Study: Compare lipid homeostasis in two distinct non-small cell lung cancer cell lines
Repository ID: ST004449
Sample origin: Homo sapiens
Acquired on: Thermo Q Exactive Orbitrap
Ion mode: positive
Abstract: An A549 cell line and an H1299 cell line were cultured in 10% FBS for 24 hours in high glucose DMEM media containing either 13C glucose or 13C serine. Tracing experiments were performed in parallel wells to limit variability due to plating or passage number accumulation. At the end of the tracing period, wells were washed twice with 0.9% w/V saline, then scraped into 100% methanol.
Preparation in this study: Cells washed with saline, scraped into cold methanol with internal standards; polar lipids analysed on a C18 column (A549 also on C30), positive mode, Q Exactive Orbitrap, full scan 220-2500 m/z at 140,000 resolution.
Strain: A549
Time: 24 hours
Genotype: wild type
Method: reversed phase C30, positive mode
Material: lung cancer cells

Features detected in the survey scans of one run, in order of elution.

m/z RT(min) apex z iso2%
500.3794 28.96 4.6e5 - -
711.6402 28.96 3.8e5 - -
813.7172 28.96 3.6e5 - -
952.8893 28.96 3.2e5 - -
776.6852 28.96 2.7e5 - -
723.7086 28.96 2.6e5 - -
919.8808 28.96 2.5e5 - -
677.6925 28.96 2.1e5 - -
585.5360 28.96 2.0e5 - -
777.7202 28.98 3.6e5 - -
798.6909 28.98 2.0e5 - -
981.8589 28.99 6.2e5 - -
788.7231 28.99 2.9e5 - -
577.9497 28.99 2.4e5 - -
696.6479 28.99 2.1e5 - -
417.3766 29.01 2.4e5 - -
555.2513 29.01 2.0e5 - -
679.6700 29.04 2.7e5 - -
820.7131 29.06 2.0e5 - -
433.3432 29.08 2.0e5 - -
1027.9129 29.09 4.8e5 - -
859.6852 29.09 2.6e5 - -
763.7041 29.12 3.0e5 - -
922.7041 29.12 2.3e5 - -
651.6670 29.13 2.6e5 - -
551.2408 29.13 2.3e5 - -
635.4889 29.13 2.2e5 - -
743.7205 29.13 2.1e5 - -
1044.9554 29.15 2.1e5 - -
937.6957 29.16 3.5e5 - -
801.7268 29.16 2.8e5 - -
802.7024 29.16 2.6e5 - -
1021.8323 29.16 2.4e5 - -
718.6452 29.16 2.4e5 - -
695.6942 29.16 2.1e5 - -
696.6477 29.18 2.4e5 - -
755.7425 29.22 2.2e5 - -
609.5933 29.22 2.0e5 - -
514.3071 29.23 1.9e5 - -
1252.1456 29.25 2.2e5 - -
